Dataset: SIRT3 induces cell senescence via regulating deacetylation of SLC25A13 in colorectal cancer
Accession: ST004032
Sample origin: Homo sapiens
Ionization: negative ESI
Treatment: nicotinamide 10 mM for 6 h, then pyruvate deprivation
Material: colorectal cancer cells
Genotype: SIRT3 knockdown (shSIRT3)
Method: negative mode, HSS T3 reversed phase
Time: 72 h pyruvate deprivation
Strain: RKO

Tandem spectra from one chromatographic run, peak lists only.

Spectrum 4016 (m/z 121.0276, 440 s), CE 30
m=66.033 h=1
m=94.028 h=15
m=108.020 h=1
m=121.028 h=100

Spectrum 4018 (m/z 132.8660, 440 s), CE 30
m=71.012 h=1
m=92.024 h=6
m=107.034 h=22
m=115.002 h=2
m=115.919 h=2
m=132.866 h=100

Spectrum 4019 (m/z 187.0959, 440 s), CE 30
m=61.987 h=21
m=87.923 h=11
m=97.064 h=5
m=99.924 h=29
m=103.919 h=6
m=115.919 h=14
m=116.927 h=11
m=122.892 h=13
m=123.945 h=10
m=125.095 h=100
m=125.871 h=8
m=126.098 h=7
m=141.866 h=92
m=142.926 h=7
m=143.924 h=7
m=159.877 h=66
m=169.085 h=5
m=187.096 h=70

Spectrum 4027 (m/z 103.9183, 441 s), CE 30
m=59.012 h=2
m=72.991 h=4
m=74.023 h=1
m=75.007 h=3
m=87.923 h=3
m=103.918 h=100

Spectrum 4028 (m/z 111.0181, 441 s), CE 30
m=67.017 h=1
m=67.028 h=1
m=68.012 h=2
m=83.012 h=1
m=83.048 h=1
m=111.018 h=100

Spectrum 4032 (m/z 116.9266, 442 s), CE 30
m=59.012 h=5
m=72.007 h=3
m=73.028 h=88
m=74.023 h=6
m=99.007 h=10
m=99.924 h=15
m=116.927 h=100

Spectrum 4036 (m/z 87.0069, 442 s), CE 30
m=59.012 h=4
m=69.091 h=8
m=69.095 h=2
m=87.007 h=100

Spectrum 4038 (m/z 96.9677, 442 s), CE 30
m=78.957 h=100
m=96.968 h=17

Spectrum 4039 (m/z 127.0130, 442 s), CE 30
m=68.008 h=20
m=68.012 h=32
m=82.028 h=24
m=83.048 h=6
m=84.043 h=10
m=85.028 h=5
m=86.023 h=8
m=109.978 h=5
m=116.044 h=4
m=127.013 h=100

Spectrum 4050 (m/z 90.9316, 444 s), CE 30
m=60.991 h=1
m=62.996 h=3
m=65.013 h=1
m=71.030 h=1
m=90.932 h=100

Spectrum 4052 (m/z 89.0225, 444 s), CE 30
m=60.991 h=57
m=71.012 h=4
m=87.007 h=2
m=89.023 h=100

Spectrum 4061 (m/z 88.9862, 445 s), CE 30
m=59.012 h=4
m=60.991 h=100
m=71.012 h=7
m=87.007 h=5
m=88.986 h=57

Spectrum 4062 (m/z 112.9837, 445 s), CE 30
m=68.994 h=100
m=69.033 h=35
m=71.012 h=5
m=85.028 h=29

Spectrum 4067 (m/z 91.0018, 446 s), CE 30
m=60.043 h=17
m=60.991 h=24
m=62.996 h=81
m=65.013 h=24
m=68.928 h=100

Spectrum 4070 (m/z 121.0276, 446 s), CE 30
m=66.033 h=1
m=93.033 h=1
m=94.028 h=16
m=108.020 h=1
m=121.028 h=100

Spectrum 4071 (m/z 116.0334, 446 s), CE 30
m=59.012 h=6
m=71.048 h=3
m=72.043 h=4
m=73.028 h=100
m=74.023 h=5
m=88.038 h=4
m=98.023 h=5
m=99.007 h=10
m=99.924 h=21
m=116.033 h=14

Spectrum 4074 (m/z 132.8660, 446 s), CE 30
m=71.012 h=1
m=92.024 h=5
m=107.034 h=22
m=115.002 h=2
m=115.919 h=2
m=132.866 h=100

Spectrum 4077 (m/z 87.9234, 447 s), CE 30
m=60.991 h=100

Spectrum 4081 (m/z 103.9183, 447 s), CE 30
m=59.012 h=2
m=72.007 h=1
m=72.991 h=5
m=74.023 h=1
m=75.007 h=4
m=85.928 h=1
m=87.924 h=3
m=103.918 h=100

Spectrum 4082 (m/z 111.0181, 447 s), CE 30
m=56.020 h=1
m=67.017 h=1
m=67.028 h=1
m=68.012 h=1
m=68.024 h=1
m=71.877 h=1
m=78.957 h=1
m=83.012 h=1
m=83.048 h=1
m=111.018 h=100

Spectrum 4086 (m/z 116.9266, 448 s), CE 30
m=59.012 h=5
m=71.048 h=3
m=72.007 h=3
m=73.028 h=73
m=74.023 h=6
m=99.007 h=7
m=99.924 h=13
m=116.927 h=100

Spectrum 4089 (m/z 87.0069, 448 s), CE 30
m=51.008 h=2
m=59.012 h=4
m=87.007 h=100

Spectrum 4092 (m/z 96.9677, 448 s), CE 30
m=78.957 h=100
m=96.968 h=17

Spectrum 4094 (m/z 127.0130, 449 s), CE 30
m=82.028 h=22
m=83.048 h=6
m=84.043 h=7
m=127.013 h=100

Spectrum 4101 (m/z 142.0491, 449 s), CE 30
m=99.043 h=9
m=99.080 h=8
m=115.038 h=5
m=125.059 h=6
m=142.049 h=100

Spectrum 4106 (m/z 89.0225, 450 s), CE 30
m=60.991 h=60
m=87.007 h=2
m=89.023 h=100

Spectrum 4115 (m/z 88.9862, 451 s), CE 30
m=59.012 h=5
m=60.991 h=100
m=71.012 h=5
m=87.007 h=3
m=88.986 h=59

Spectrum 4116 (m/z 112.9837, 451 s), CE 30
m=68.994 h=100
m=69.033 h=24
m=85.028 h=23
m=112.984 h=8

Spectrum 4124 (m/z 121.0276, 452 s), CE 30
m=93.033 h=1
m=94.028 h=15
m=108.020 h=1
m=121.028 h=100

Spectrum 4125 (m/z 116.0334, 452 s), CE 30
m=59.012 h=6
m=71.048 h=4
m=72.044 h=3
m=73.028 h=100
m=74.023 h=6
m=88.039 h=4
m=98.023 h=4
m=99.007 h=9
m=99.924 h=19
m=116.033 h=11

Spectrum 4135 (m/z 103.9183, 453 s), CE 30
m=59.012 h=2
m=72.991 h=5
m=74.023 h=1
m=75.007 h=5
m=87.923 h=3
m=103.918 h=100

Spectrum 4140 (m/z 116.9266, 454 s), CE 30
m=59.012 h=5
m=72.007 h=4
m=73.028 h=89
m=74.023 h=7
m=74.031 h=4
m=99.007 h=9
m=99.924 h=13
m=116.927 h=100

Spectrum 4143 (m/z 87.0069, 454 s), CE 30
m=59.012 h=3
m=69.397 h=5
m=74.581 h=2
m=87.007 h=100

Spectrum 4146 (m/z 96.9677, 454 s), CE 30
m=78.957 h=100
m=96.968 h=18

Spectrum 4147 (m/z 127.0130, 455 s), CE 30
m=55.040 h=5
m=82.028 h=28
m=83.012 h=7
m=83.048 h=9
m=84.044 h=7
m=85.028 h=7
m=86.023 h=7
m=110.015 h=5
m=110.023 h=5
m=127.013 h=100

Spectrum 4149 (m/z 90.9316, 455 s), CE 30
m=58.006 h=1
m=60.991 h=1
m=62.996 h=1
m=90.932 h=100

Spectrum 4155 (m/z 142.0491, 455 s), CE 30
m=99.043 h=9
m=123.901 h=5
m=142.049 h=100

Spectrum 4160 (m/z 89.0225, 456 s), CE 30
m=59.012 h=2
m=60.991 h=53
m=71.012 h=3
m=89.023 h=100

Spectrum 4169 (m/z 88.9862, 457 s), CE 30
m=59.012 h=4
m=60.991 h=100
m=71.012 h=7
m=87.007 h=4
m=88.986 h=60

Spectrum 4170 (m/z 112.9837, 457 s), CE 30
m=68.994 h=100
m=69.033 h=30
m=71.012 h=4
m=85.028 h=26
m=112.984 h=4

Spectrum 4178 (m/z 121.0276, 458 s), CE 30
m=66.033 h=1
m=93.033 h=1
m=94.028 h=14
m=108.020 h=1
m=121.028 h=100

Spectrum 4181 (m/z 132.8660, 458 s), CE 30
m=71.012 h=1
m=92.023 h=6
m=107.034 h=25
m=115.002 h=2
m=115.919 h=3
m=132.866 h=100

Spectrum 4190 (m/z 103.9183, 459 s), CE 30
m=59.012 h=2
m=72.991 h=5
m=74.023 h=1
m=75.007 h=4
m=87.923 h=2
m=103.918 h=100

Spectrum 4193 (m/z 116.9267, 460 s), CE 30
m=59.012 h=5
m=71.048 h=5
m=72.007 h=6
m=73.028 h=88
m=74.023 h=8
m=99.007 h=10
m=99.924 h=14
m=116.927 h=100

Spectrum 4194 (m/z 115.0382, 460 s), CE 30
m=59.012 h=72
m=71.028 h=10
m=71.048 h=81
m=72.044 h=71
m=74.023 h=100
m=88.039 h=67
m=97.930 h=11
m=98.023 h=82
m=99.924 h=41
m=115.038 h=55

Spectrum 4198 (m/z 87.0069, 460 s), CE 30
m=54.976 h=2
m=59.012 h=4
m=69.094 h=10
m=87.007 h=100

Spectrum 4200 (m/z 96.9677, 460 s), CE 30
m=78.957 h=100
m=96.968 h=19

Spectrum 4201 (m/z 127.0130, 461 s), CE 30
m=73.897 h=5
m=82.028 h=37
m=83.048 h=6
m=86.023 h=7
m=107.900 h=6
m=127.013 h=100

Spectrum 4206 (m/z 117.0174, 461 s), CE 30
m=59.012 h=5
m=71.048 h=3
m=72.007 h=4
m=73.028 h=100
m=74.023 h=11
m=74.031 h=4
m=99.007 h=10
m=99.924 h=13
m=117.017 h=28

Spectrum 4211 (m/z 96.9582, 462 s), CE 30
m=78.957 h=100
m=96.958 h=24

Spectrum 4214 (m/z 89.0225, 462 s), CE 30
m=59.012 h=2
m=60.991 h=61
m=89.023 h=100

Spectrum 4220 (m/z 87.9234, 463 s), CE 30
m=60.991 h=100
m=71.012 h=5

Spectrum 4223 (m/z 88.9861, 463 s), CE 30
m=60.991 h=100
m=71.012 h=7
m=87.007 h=3
m=88.986 h=53

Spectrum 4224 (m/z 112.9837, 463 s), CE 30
m=57.033 h=3
m=68.994 h=100
m=69.033 h=28
m=71.012 h=4
m=72.007 h=3
m=85.028 h=23
m=112.984 h=4

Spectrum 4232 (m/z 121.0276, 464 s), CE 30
m=66.033 h=1
m=93.033 h=1
m=94.028 h=16
m=108.020 h=1
m=121.028 h=100

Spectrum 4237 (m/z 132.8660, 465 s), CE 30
m=71.012 h=2
m=92.024 h=6
m=107.034 h=33
m=115.002 h=3
m=115.919 h=2
m=132.866 h=100

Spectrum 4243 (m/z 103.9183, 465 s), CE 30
m=59.012 h=3
m=72.991 h=6
m=74.023 h=1
m=75.007 h=5
m=87.923 h=3
m=103.918 h=100

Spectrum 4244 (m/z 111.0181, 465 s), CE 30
m=67.017 h=1
m=67.028 h=1
m=68.012 h=1
m=70.028 h=1
m=78.957 h=1
m=83.012 h=1
m=84.044 h=1
m=111.018 h=100

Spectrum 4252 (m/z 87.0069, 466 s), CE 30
m=55.990 h=2
m=59.012 h=9
m=69.091 h=5
m=83.004 h=2
m=87.007 h=100

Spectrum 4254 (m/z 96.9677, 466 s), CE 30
m=78.957 h=100
m=96.968 h=17
